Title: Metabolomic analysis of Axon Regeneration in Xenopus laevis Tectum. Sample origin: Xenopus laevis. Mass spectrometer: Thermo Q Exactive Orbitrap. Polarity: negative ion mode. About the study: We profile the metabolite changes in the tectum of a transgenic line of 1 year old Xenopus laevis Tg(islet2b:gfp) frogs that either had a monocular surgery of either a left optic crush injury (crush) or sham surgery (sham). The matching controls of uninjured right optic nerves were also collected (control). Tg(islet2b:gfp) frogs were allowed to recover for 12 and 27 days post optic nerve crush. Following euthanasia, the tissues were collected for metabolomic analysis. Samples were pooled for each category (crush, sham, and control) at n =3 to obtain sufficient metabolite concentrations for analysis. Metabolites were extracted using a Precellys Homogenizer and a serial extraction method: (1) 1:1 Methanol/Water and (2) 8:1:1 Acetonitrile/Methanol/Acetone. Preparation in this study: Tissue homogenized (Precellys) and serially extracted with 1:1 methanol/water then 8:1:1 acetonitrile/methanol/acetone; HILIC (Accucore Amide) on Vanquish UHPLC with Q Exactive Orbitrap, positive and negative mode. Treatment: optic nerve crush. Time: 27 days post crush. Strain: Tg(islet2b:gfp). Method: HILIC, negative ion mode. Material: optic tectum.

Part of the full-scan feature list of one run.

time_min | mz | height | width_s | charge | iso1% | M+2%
0.05 | 257.8193 | 3.8e4 | 4 | - | - | -
0.05 | 165.0004 | 3.5e4 | 4 | - | - | -
0.05 | 187.8604 | 3.3e4 | 7 | - | - | -
0.05 | 116.9274 | 2.5e4 | 4 | - | - | -
0.05 | 198.8079 | 1.5e4 | 4 | - | - | -
0.05 | 137.0082 | 1.4e4 | 4 | - | - | -
0.05 | 135.9700 | 8.8e3 | 6 | - | - | -
0.13 | 82.9706 | 3.9e4 | 6 | - | - | -
0.13 | 180.8990 | 3.7e4 | 3 | - | - | -
0.13 | 193.8151 | 3.7e4 | 4 | - | - | -
0.13 | 305.9634 | 2.6e4 | 4 | - | - | -
0.13 | 157.8714 | 2.6e4 | 3 | - | - | -
0.13 | 139.0010 | 2.6e4 | 4 | - | - | -
0.13 | 128.9585 | 2.5e4 | 6 | - | - | -
0.13 | 144.9225 | 2.0e4 | 5 | - | - | -
0.13 | 381.1603 | 1.9e4 | 4 | 1 | 28 | 37
0.13 | 214.1346 | 1.7e4 | 4 | - | - | -
0.13 | 93.0067 | 1.6e4 | 4 | - | - | -
0.13 | 142.8957 | 1.6e4 | 6 | - | - | -
0.13 | 189.9310 | 1.6e4 | 4 | - | - | -
0.13 | 157.8702 | 1.4e4 | 4 | - | - | -
0.13 | 135.9700 | 1.4e4 | 3 | - | - | -
0.13 | 259.8164 | 1.4e4 | 4 | - | - | -
0.13 | 256.0496 | 1.3e4 | 4 | - | - | -
0.13 | 173.0844 | 1.2e4 | 4 | - | - | -
0.13 | 163.8387 | 1.0e4 | 5 | - | - | -
0.13 | 192.9284 | 1.0e4 | 4 | - | - | -
0.13 | 136.9088 | 8.5e3 | 5 | - | - | -
0.13 | 225.7955 | 8.5e3 | 5 | - | - | -
0.13 | 215.8682 | 8.4e3 | 4 | - | - | -
0.13 | 105.9592 | 8.3e3 | 4 | - | - | -
0.13 | 179.9021 | 6.8e3 | 4 | - | - | -
0.13 | 203.7987 | 6.3e3 | 4 | - | - | -
0.13 | 211.0647 | 6.1e3 | 10 | - | - | -
0.13 | 228.9939 | 5.1e3 | 9 | - | - | -
0.13 | 108.9344 | 5.0e3 | 4 | - | - | -
0.13 | 217.8652 | 4.9e3 | 10 | - | - | -
0.13 | 104.9527 | 4.8e3 | 4 | - | - | -
0.13 | 171.8299 | 4.7e3 | 5 | - | - | -
0.13 | 178.9037 | 3.9e3 | 8 | - | - | -
0.13 | 203.9364 | 3.3e3 | 10 | - | - | -
0.13 | 211.8305 | 2.8e3 | 8 | - | - | -
0.13 | 100.9034 | 2.6e3 | 10 | - | - | -
0.13 | 174.9554 | 2.3e3 | 8 | - | - | -
0.13 | 314.1126 | 2.1e3 | 7 | - | - | -
0.13 | 260.9165 | 1.9e3 | 12 | - | - | -
0.15 | 107.9927 | 1.7e4 | 8 | - | - | -
0.15 | 170.9435 | 7.0e3 | 7 | - | - | -
0.20 | 128.9586 | 4.2e4 | 5 | - | - | -
0.20 | 158.8459 | 4.1e4 | 4 | - | - | -
0.20 | 157.8715 | 4.0e4 | 5 | - | - | -
0.20 | 248.9605 | 3.4e4 | 5 | - | - | -
0.20 | 172.8672 | 3.2e4 | 4 | - | - | -
0.20 | 148.0065 | 3.0e4 | 4 | - | - | -
0.20 | 116.9274 | 2.8e4 | 4 | - | - | -
0.20 | 307.9610 | 2.7e4 | 5 | - | - | -
0.20 | 186.1031 | 2.6e4 | 4 | - | - | -
0.20 | 209.8334 | 2.4e4 | 5 | - | - | -
0.20 | 214.1346 | 2.4e4 | 4 | 1 | 13 | -
0.20 | 157.8703 | 2.2e4 | 4 | - | - | -
0.20 | 231.9315 | 2.2e4 | 4 | - | - | -
0.20 | 129.9748 | 2.1e4 | 4 | - | - | -
0.20 | 259.8165 | 2.0e4 | 4 | - | - | -
0.20 | 287.0845 | 2.0e4 | 5 | - | - | -
0.20 | 146.9377 | 2.0e4 | 4 | - | - | -
0.20 | 200.1188 | 2.0e4 | 4 | - | - | -
0.20 | 235.9260 | 1.9e4 | 4 | - | - | -
0.20 | 164.0041 | 1.9e4 | 4 | - | - | -
0.20 | 256.0496 | 1.9e4 | 4 | - | - | -
0.20 | 316.9481 | 1.8e4 | 5 | - | - | -
0.20 | 178.8148 | 1.7e4 | 4 | - | - | -
0.20 | 166.8324 | 1.6e4 | 5 | - | - | -
0.20 | 182.8961 | 1.4e4 | 5 | - | - | -
0.20 | 159.8686 | 1.4e4 | 5 | - | - | -
0.20 | 264.9347 | 1.4e4 | 7 | - | - | -
0.20 | 191.0000 | 1.3e4 | 4 | - | - | -
0.20 | 258.9160 | 1.3e4 | 5 | - | - | -
0.20 | 176.8167 | 1.2e4 | 5 | - | - | -
0.20 | 384.9358 | 1.1e4 | 5 | - | - | -
0.20 | 325.1846 | 1.0e4 | 6 | - | - | -
0.20 | 224.8033 | 1.0e4 | 4 | - | - | -
0.20 | 196.9465 | 9.8e3 | 6 | - | - | -
0.20 | 191.8546 | 9.5e3 | 6 | - | - | -
0.20 | 123.9010 | 9.4e3 | 4 | - | - | -
0.20 | 309.9586 | 9.1e3 | 5 | - | - | -
0.20 | 126.8800 | 8.7e3 | 4 | - | - | -
0.20 | 161.8491 | 8.5e3 | 6 | - | - | -
0.20 | 119.9459 | 8.0e3 | 7 | - | - | -
0.20 | 250.1116 | 7.3e3 | 7 | - | - | -
0.20 | 188.9326 | 7.3e3 | 5 | - | - | -
0.20 | 225.8971 | 7.0e3 | 4 | - | - | -
0.20 | 169.8732 | 7.0e3 | 8 | - | - | -
0.20 | 222.0801 | 6.9e3 | 5 | - | - | -
0.20 | 382.1637 | 6.6e3 | 6 | - | - | -
0.20 | 258.0467 | 6.2e3 | 4 | - | - | -
0.20 | 203.7987 | 6.0e3 | 6 | - | - | -
0.20 | 128.8770 | 5.8e3 | 6 | - | - | -
0.20 | 112.9865 | 5.5e3 | 13 | - | - | -
0.20 | 400.9097 | 5.4e3 | 8 | - | - | -
0.20 | 172.9406 | 5.1e3 | 9 | - | - | -
0.20 | 238.8582 | 5.1e3 | 10 | - | - | -
0.20 | 203.8439 | 5.0e3 | 9 | - | - | -
0.20 | 221.9027 | 5.0e3 | 9 | - | - | -
0.20 | 146.8909 | 4.4e3 | 6 | - | - | -
0.20 | 163.8461 | 4.2e3 | 7 | - | - | -
0.20 | 117.0182 | 4.2e3 | 5 | - | - | -
0.20 | 146.9651 | 4.2e3 | 5 | - | - | -
0.20 | 231.0710 | 4.0e3 | 8 | - | - | -
0.20 | 326.8303 | 3.8e3 | 8 | - | - | -
0.20 | 240.8553 | 3.7e3 | 7 | - | - | -
0.20 | 298.9433 | 3.6e3 | 8 | - | - | -
0.20 | 227.7936 | 3.5e3 | 8 | - | - | -
0.20 | 87.7223 | 3.4e3 | 7 | - | - | -
0.20 | 125.8984 | 3.1e3 | 5 | - | - | -
0.20 | 125.8994 | 3.1e3 | 6 | - | - | -
0.20 | 241.7578 | 3.0e3 | 7 | - | - | -
0.20 | 232.9317 | 3.0e3 | 10 | - | - | -
0.20 | 498.7843 | 2.8e3 | 12 | - | - | -
0.20 | 154.9228 | 2.7e3 | 10 | - | - | -
0.20 | 336.0779 | 2.6e3 | 6 | - | - | -
0.20 | 87.7244 | 2.6e3 | 6 | - | - | -
0.20 | 335.8624 | 2.6e3 | 10 | - | - | -
0.20 | 263.1152 | 2.4e3 | 8 | - | - | -
0.20 | 121.0033 | 2.1e3 | 8 | - | - | -
0.20 | 993.3978 | 1.9e3 | 15 | - | - | -
0.20 | 308.7696 | 1.8e3 | 6 | - | - | -
0.22 | 82.9706 | 3.4e4 | 5 | - | - | -
0.22 | 248.8871 | 8.0e3 | 6 | - | - | -
0.24 | 82.9529 | 7.7e3 | 5 | - | - | -
0.24 | 789.4945 | 2.0e3 | 5 | - | - | -
0.26 | 789.4609 | 2.0e3 | 5 | - | - | -
0.26 | 789.5098 | 1.9e3 | 9 | - | - | -
0.31 | 208.9874 | 1.9e3 | 51 | - | - | -
0.33 | 189.8575 | 2.0e4 | 3 | - | - | -
0.38 | 107.9927 | 1.8e4 | 7 | - | - | -
0.38 | 139.0010 | 1.6e4 | 5 | - | - | -
0.38 | 144.9909 | 1.2e4 | 27 | - | - | -
0.38 | 181.8602 | 3.4e3 | 22 | - | - | -
0.38 | 118.0135 | 3.3e3 | 17 | - | - | -
0.38 | 159.9936 | 2.5e3 | 26 | - | - | -
0.38 | 88.0028 | 2.1e3 | 10 | - | - | -
0.41 | 196.8523 | 1.8e3 | 24 | - | - | -
0.43 | 128.9585 | 2.3e4 | 13 | - | - | -
0.43 | 132.8632 | 3.5e3 | 8 | - | - | -
0.43 | 90.9931 | 3.1e3 | 10 | - | - | -
0.43 | 239.7603 | 2.0e3 | 17 | - | - | -
0.43 | 263.1152 | 1.7e3 | 17 | - | - | -
0.43 | 311.9558 | 1.5e3 | 8 | - | - | -
0.43 | 145.9488 | 1.5e3 | 14 | - | - | -
0.45 | 180.9724 | 3.1e4 | 5 | - | - | -
0.45 | 248.9605 | 2.7e4 | 10 | - | - | -
0.45 | 129.9748 | 1.1e4 | 10 | - | - | -
0.45 | 178.9766 | 7.5e3 | 10 | - | - | -
0.45 | 384.9357 | 5.5e3 | 15 | - | - | -
0.45 | 439.6845 | 3.2e3 | 6 | - | - | -
0.45 | 352.0729 | 2.4e3 | 8 | - | - | -
0.47 | 257.8193 | 3.4e4 | 5 | - | - | -
0.47 | 180.8990 | 3.4e4 | 5 | - | - | -
0.47 | 157.8716 | 3.4e4 | 9 | - | - | -
0.47 | 255.8222 | 3.1e4 | 6 | - | - | -
0.47 | 193.8151 | 2.8e4 | 10 | - | - | -
0.47 | 305.9635 | 2.5e4 | 10 | - | - | -
0.47 | 139.0010 | 2.4e4 | 8 | - | - | -
0.47 | 158.8459 | 2.3e4 | 5 | - | - | -
0.47 | 307.9609 | 2.2e4 | 10 | - | - | -
0.47 | 381.1604 | 1.8e4 | 7 | 1 | 18 | -
0.47 | 214.1346 | 1.7e4 | 6 | - | - | -
0.47 | 186.1031 | 1.6e4 | 10 | - | - | -
0.47 | 157.8703 | 1.6e4 | 9 | - | - | -
0.47 | 116.9274 | 1.5e4 | 10 | - | - | -
0.47 | 135.9700 | 1.4e4 | 7 | - | - | -
0.47 | 200.1189 | 1.3e4 | 10 | 1 | 14 | -
0.47 | 166.8324 | 1.3e4 | 9 | - | - | -
0.47 | 189.9310 | 1.2e4 | 7 | - | - | -
0.47 | 161.8415 | 1.2e4 | 5 | - | - | -
0.47 | 182.8961 | 1.2e4 | 8 | - | - | -
0.47 | 159.8686 | 1.1e4 | 10 | - | - | -
0.47 | 259.8164 | 1.0e4 | 7 | - | - | -
0.47 | 256.0496 | 9.7e3 | 9 | - | - | -
0.47 | 173.0844 | 9.6e3 | 8 | - | - | -
0.47 | 105.9593 | 9.3e3 | 7 | - | - | -
0.47 | 138.0046 | 8.7e3 | 9 | - | - | -
0.47 | 309.9585 | 8.1e3 | 10 | - | - | -
0.47 | 179.9021 | 8.1e3 | 9 | - | - | -
0.47 | 191.8546 | 8.0e3 | 4 | - | - | -
0.47 | 123.9010 | 7.5e3 | 9 | - | - | -
0.47 | 224.8033 | 6.1e3 | 9 | - | - | -
0.47 | 186.0014 | 5.4e3 | 9 | - | - | -
0.47 | 391.1891 | 5.0e3 | 8 | - | - | -
0.47 | 203.7987 | 4.9e3 | 10 | - | - | -
0.47 | 170.9435 | 4.1e3 | 16 | - | - | -
0.47 | 169.8344 | 4.0e3 | 34 | - | - | -
0.47 | 159.8778 | 3.9e3 | 3 | - | - | -
0.47 | 159.8443 | 3.7e3 | 7 | - | - | -
0.47 | 256.8219 | 3.6e3 | 9 | - | - | -
0.47 | 441.6814 | 3.5e3 | 14 | - | - | -
0.47 | 163.8461 | 3.4e3 | 5 | - | - | -
0.47 | 789.4841 | 2.5e3 | 9 | - | - | -
0.47 | 443.6786 | 2.4e3 | 8 | - | - | -
0.47 | 437.6876 | 2.3e3 | 15 | - | - | -
0.47 | 121.0033 | 2.3e3 | 5 | - | - | -
0.47 | 314.1124 | 2.1e3 | 6 | - | - | -
0.47 | 789.4677 | 2.1e3 | 6 | - | - | -
0.47 | 148.9514 | 2.1e3 | 14 | - | - | -
0.47 | 224.8267 | 1.8e3 | 14 | - | - | -
0.47 | 275.8799 | 1.8e3 | 10 | - | - | -
0.47 | 789.5059 | 1.7e3 | 10 | - | - | -
0.47 | 181.8367 | 1.6e3 | 12 | - | - | -
0.48 | 108.9345 | 3.9e3 | 8 | - | - | -
0.50 | 82.9706 | 4.1e4 | 14 | - | - | -
0.50 | 128.9586 | 3.2e4 | 8 | - | - | -
0.50 | 421.2271 | 3.1e4 | 9 | 1 | 19 | -
0.50 | 180.8991 | 2.2e4 | 5 | - | - | -
0.50 | 107.9927 | 1.5e4 | 6 | - | - | -
0.50 | 316.9481 | 1.4e4 | 9 | - | - | -
0.50 | 196.9465 | 8.4e3 | 9 | - | - | -
0.50 | 280.9087 | 2.3e3 | 7 | - | - | -
0.50 | 264.1356 | 2.3e3 | 9 | - | - | -
0.50 | 87.7230 | 2.1e3 | 13 | - | - | -
0.50 | 197.8017 | 1.9e3 | 17 | - | - | -
0.50 | 345.1836 | 1.7e3 | 22 | - | - | -
0.55 | 137.0082 | 3.9e4 | 4 | - | - | -
0.55 | 221.8003 | 3.5e4 | 9 | - | - | -
0.55 | 180.8990 | 3.3e4 | 4 | - | - | -
0.55 | 225.7955 | 1.6e4 | 9 | - | - | -
0.55 | 146.9377 | 1.6e4 | 9 | - | - | -
0.55 | 178.8148 | 1.2e4 | 9 | - | - | -
0.55 | 264.9347 | 8.8e3 | 14 | - | - | -
0.55 | 136.9088 | 8.4e3 | 10 | - | - | -
0.55 | 132.8639 | 6.9e3 | 18 | - | - | -
0.55 | 188.9326 | 5.1e3 | 12 | - | - | -
0.55 | 128.8770 | 4.7e3 | 10 | - | - | -
0.55 | 227.7936 | 4.3e3 | 4 | - | - | -
0.55 | 452.9232 | 3.7e3 | 10 | - | - | -
0.55 | 112.9824 | 3.5e3 | 8 | - | - | -
0.55 | 125.8980 | 3.3e3 | 12 | - | - | -
0.55 | 326.8303 | 3.2e3 | 10 | - | - | -
0.55 | 400.9096 | 3.1e3 | 6 | - | - | -
0.55 | 141.8671 | 2.7e3 | 8 | - | - | -
0.55 | 308.7697 | 1.8e3 | 12 | - | - | -
0.55 | 115.0026 | 1.7e3 | 27 | - | - | -
0.59 | 194.8551 | 3.2e3 | 14 | - | - | -
0.59 | 187.8937 | 3.2e3 | 13 | - | - | -
0.61 | 177.8648 | 1.4e4 | 27 | - | - | -
0.61 | 107.9927 | 1.1e4 | 4 | - | - | -
0.61 | 80.9731 | 3.4e3 | 7 | - | - | -
0.66 | 179.8617 | 7.4e3 | 42 | - | - | -
0.67 | 135.9699 | 7.1e3 | 12 | - | - | -
0.67 | 179.8632 | 5.4e3 | 9 | - | - | -
0.67 | 181.8602 | 3.6e3 | 14 | - | - | -
0.71 | 305.9635 | 3.2e4 | 5 | 1 | 7 | 76
0.71 | 107.9927 | 2.9e4 | 5 | - | - | -
0.71 | 158.8459 | 2.8e4 | 6 | - | - | -
0.71 | 172.8672 | 2.8e4 | 6 | - | - | -
0.71 | 255.8222 | 2.7e4 | 7 | - | - | -
0.71 | 139.0010 | 2.6e4 | 7 | - | - | -
0.71 | 257.8193 | 2.5e4 | 7 | - | - | -
0.71 | 142.8957 | 2.5e4 | 6 | - | - | -
0.71 | 316.9481 | 2.3e4 | 4 | - | - | -
0.71 | 102.9556 | 2.3e4 | 4 | - | - | -
0.71 | 157.8703 | 2.2e4 | 6 | - | - | -
0.71 | 148.0065 | 2.2e4 | 6 | - | - | -
0.71 | 235.9260 | 2.0e4 | 4 | - | - | -
0.71 | 214.1346 | 1.9e4 | 6 | 1 | 12 | -
0.71 | 178.8148 | 1.9e4 | 4 | - | - | -
0.71 | 146.9377 | 1.9e4 | 4 | - | - | -
0.71 | 186.1031 | 1.7e4 | 4 | - | - | -
0.71 | 196.9465 | 1.7e4 | 4 | - | - | -
0.71 | 264.9347 | 1.6e4 | 4 | - | - | -
0.71 | 129.9748 | 1.6e4 | 3 | - | - | -
0.71 | 116.9274 | 1.6e4 | 4 | - | - | -
0.71 | 161.8416 | 1.5e4 | 4 | - | - | -
0.71 | 381.1604 | 1.5e4 | 4 | - | - | -
0.71 | 176.8167 | 1.4e4 | 4 | - | - | -
0.71 | 231.9315 | 1.4e4 | 7 | - | - | -
0.71 | 164.0040 | 1.4e4 | 7 | - | - | -
0.71 | 159.8686 | 1.4e4 | 6 | - | - | -
0.71 | 200.1189 | 1.3e4 | 6 | - | - | -
0.71 | 182.8961 | 1.3e4 | 4 | - | - | -
0.71 | 123.9010 | 1.3e4 | 5 | - | - | -
0.71 | 191.0000 | 1.2e4 | 6 | - | - | -
0.71 | 82.9529 | 1.2e4 | 4 | - | - | -
0.71 | 144.9225 | 1.2e4 | 4 | - | - | -
0.71 | 196.8109 | 1.2e4 | 5 | - | - | -
0.71 | 309.9584 | 1.1e4 | 4 | - | - | -
0.71 | 332.9223 | 1.0e4 | 4 | - | - | -
0.71 | 384.9358 | 1.0e4 | 4 | - | - | -
0.71 | 258.9161 | 1.0e4 | 4 | - | - | -
0.71 | 256.0496 | 9.5e3 | 4 | - | - | -
0.71 | 144.8940 | 9.4e3 | 8 | - | - | -
0.71 | 179.9021 | 9.0e3 | 6 | - | - | -
0.71 | 238.9316 | 8.9e3 | 6 | - | - | -
0.71 | 186.0014 | 8.6e3 | 6 | - | - | -
0.71 | 325.1846 | 8.5e3 | 5 | - | - | -
0.71 | 225.8971 | 8.5e3 | 4 | - | - | -
0.71 | 248.8871 | 8.3e3 | 8 | - | - | -
0.71 | 259.8164 | 7.9e3 | 7 | - | - | -
0.71 | 173.0844 | 7.9e3 | 7 | - | - | -
0.71 | 98.9056 | 7.8e3 | 6 | - | - | -
0.71 | 227.7936 | 7.6e3 | 6 | - | - | -
0.71 | 152.9246 | 7.5e3 | 4 | - | - | -
0.71 | 170.9435 | 7.4e3 | 4 | - | - | -
0.71 | 215.8681 | 7.4e3 | 6 | - | - | -
0.71 | 211.0647 | 7.3e3 | 5 | - | - | -
0.71 | 188.9326 | 7.0e3 | 6 | - | - | -
0.71 | 126.8800 | 7.0e3 | 5 | - | - | -
0.71 | 144.8927 | 6.8e3 | 7 | - | - | -
0.71 | 232.7640 | 6.6e3 | 4 | - | - | -
0.71 | 326.8302 | 6.4e3 | 4 | - | - | -
0.71 | 118.9297 | 6.3e3 | 5 | - | - | -
0.71 | 118.0135 | 6.2e3 | 4 | - | - | -
0.71 | 104.9527 | 6.2e3 | 7 | - | - | -
0.71 | 298.9432 | 6.0e3 | 6 | - | - | -
0.71 | 339.2002 | 5.8e3 | 5 | - | - | -
0.71 | 119.9459 | 5.6e3 | 4 | - | - | -
0.71 | 92.9268 | 5.2e3 | 7 | - | - | -
0.71 | 400.9097 | 5.2e3 | 3 | - | - | -
0.71 | 234.7615 | 5.1e3 | 4 | - | - | -
0.71 | 108.9345 | 5.0e3 | 5 | - | - | -
0.71 | 222.0802 | 4.9e3 | 6 | - | - | -
0.71 | 130.9566 | 4.6e3 | 4 | - | - | -
0.71 | 194.9238 | 4.6e3 | 4 | - | - | -
0.71 | 203.8440 | 4.5e3 | 4 | - | - | -
0.71 | 171.8703 | 4.5e3 | 7 | - | - | -
0.71 | 452.9233 | 4.5e3 | 4 | - | - | -
0.71 | 125.8992 | 4.4e3 | 4 | - | - | -
0.71 | 386.0751 | 4.4e3 | 5 | - | - | -
0.71 | 197.9628 | 4.3e3 | 5 | - | - | -
0.71 | 383.1574 | 4.3e3 | 8 | - | - | -
0.71 | 257.9192 | 4.2e3 | 5 | - | - | -
0.71 | 154.9228 | 4.0e3 | 5 | - | - | -
0.71 | 391.1893 | 4.0e3 | 5 | - | - | -
0.71 | 146.8910 | 3.9e3 | 4 | - | - | -
0.71 | 94.9238 | 3.8e3 | 5 | - | - | -
0.71 | 117.0182 | 3.7e3 | 6 | - | - | -
0.71 | 306.9195 | 3.5e3 | 7 | - | - | -
0.71 | 159.8779 | 3.5e3 | 5 | - | - | -
0.71 | 181.8993 | 3.5e3 | 6 | - | - | -
0.71 | 265.8511 | 3.4e3 | 4 | - | - | -
0.71 | 87.7239 | 3.4e3 | 6 | - | - | -
0.71 | 316.8014 | 3.2e3 | 5 | - | - | -
0.71 | 145.9408 | 3.2e3 | 8 | - | - | -
0.71 | 207.9182 | 3.0e3 | 4 | - | - | -
0.71 | 178.9036 | 2.8e3 | 5 | - | - | -
0.71 | 325.8334 | 2.8e3 | 4 | - | - | -
0.71 | 789.5032 | 2.8e3 | 15 | - | - | -
0.71 | 182.9880 | 2.5e3 | 9 | - | - | -
0.71 | 336.0781 | 2.4e3 | 7 | - | - | -
0.71 | 468.8970 | 2.4e3 | 4 | - | - | -
0.71 | 197.8002 | 2.4e3 | 16 | - | - | -
0.71 | 179.8406 | 2.3e3 | 25 | - | - | -
0.71 | 275.8798 | 2.1e3 | 5 | - | - | -
0.71 | 277.1309 | 2.1e3 | 6 | - | - | -
0.71 | 264.1356 | 1.9e3 | 5 | - | - | -
0.71 | 244.8069 | 1.9e3 | 9 | - | - | -
0.71 | 216.8768 | 1.8e3 | 4 | - | - | -
0.71 | 303.9139 | 1.8e3 | 9 | - | - | -
0.71 | 232.9318 | 1.7e3 | 5 | - | - | -
0.71 | 321.1029 | 1.7e3 | 8 | - | - | -
0.71 | 233.9305 | 1.6e3 | 7 | - | - | -
0.71 | 345.1837 | 1.4e3 | 4 | - | - | -
0.71 | 789.5237 | 1.4e3 | 14 | - | - | -
0.71 | 246.8049 | 1.4e3 | 9 | - | - | -
0.71 | 315.8044 | 1.4e3 | 6 | - | - | -
0.71 | 287.0783 | 1.4e3 | 5 | - | - | -
0.73 | 100.9038 | 3.2e3 | 10 | - | - | -
0.73 | 118.0036 | 2.5e3 | 6 | - | - | -
0.73 | 258.0467 | 2.4e3 | 6 | - | - | -
0.73 | 307.7728 | 1.4e3 | 9 | - | - | -
0.74 | 148.9517 | 2.5e3 | 13 | - | - | -
0.76 | 138.8592 | 3.2e4 | 3 | - | - | -
0.76 | 186.1031 | 1.3e4 | 4 | - | - | -
0.76 | 142.8957 | 1.3e4 | 3 | - | - | -
0.76 | 300.0968 | 3.4e3 | 6 | - | - | -
0.76 | 91.0106 | 2.5e3 | 7 | - | - | -
0.76 | 134.8681 | 1.7e3 | 6 | - | - | -
0.81 | 312.9731 | 2.1e3 | 14 | - | - | -
0.85 | 166.8323 | 1.6e4 | 4 | - | - | -
0.85 | 93.0067 | 1.3e4 | 4 | - | - | -
0.85 | 128.9585 | 1.2e4 | 3 | - | - | -
0.85 | 195.8053 | 5.2e3 | 4 | - | - | -
0.85 | 87.0022 | 3.4e3 | 10 | - | - | -
0.87 | 107.9927 | 1.3e4 | 10 | - | - | -
0.87 | 195.8044 | 2.3e3 | 12 | - | - | -
0.88 | 198.8079 | 3.7e4 | 14 | - | - | -
0.88 | 180.9724 | 3.2e4 | 4 | - | - | -
0.88 | 148.0065 | 3.1e4 | 5 | - | - | -
0.88 | 180.8990 | 2.9e4 | 5 | - | - | -
0.88 | 157.8716 | 2.8e4 | 4 | - | - | -
0.88 | 137.0082 | 2.7e4 | 4 | - | - | -
0.88 | 421.2271 | 2.6e4 | 4 | - | - | -
0.88 | 128.9585 | 2.4e4 | 3 | - | - | -
0.88 | 248.9605 | 2.3e4 | 4 | - | - | -
0.88 | 200.8050 | 1.9e4 | 5 | - | - | -
0.88 | 146.9377 | 1.6e4 | 4 | - | - | -
0.88 | 157.8703 | 1.4e4 | 5 | - | - | -
0.88 | 189.9310 | 1.3e4 | 5 | - | - | -
0.88 | 316.9481 | 1.3e4 | 4 | - | - | -
0.88 | 197.8026 | 1.1e4 | 7 | - | - | -
0.88 | 186.1031 | 1.1e4 | 5 | - | - | -
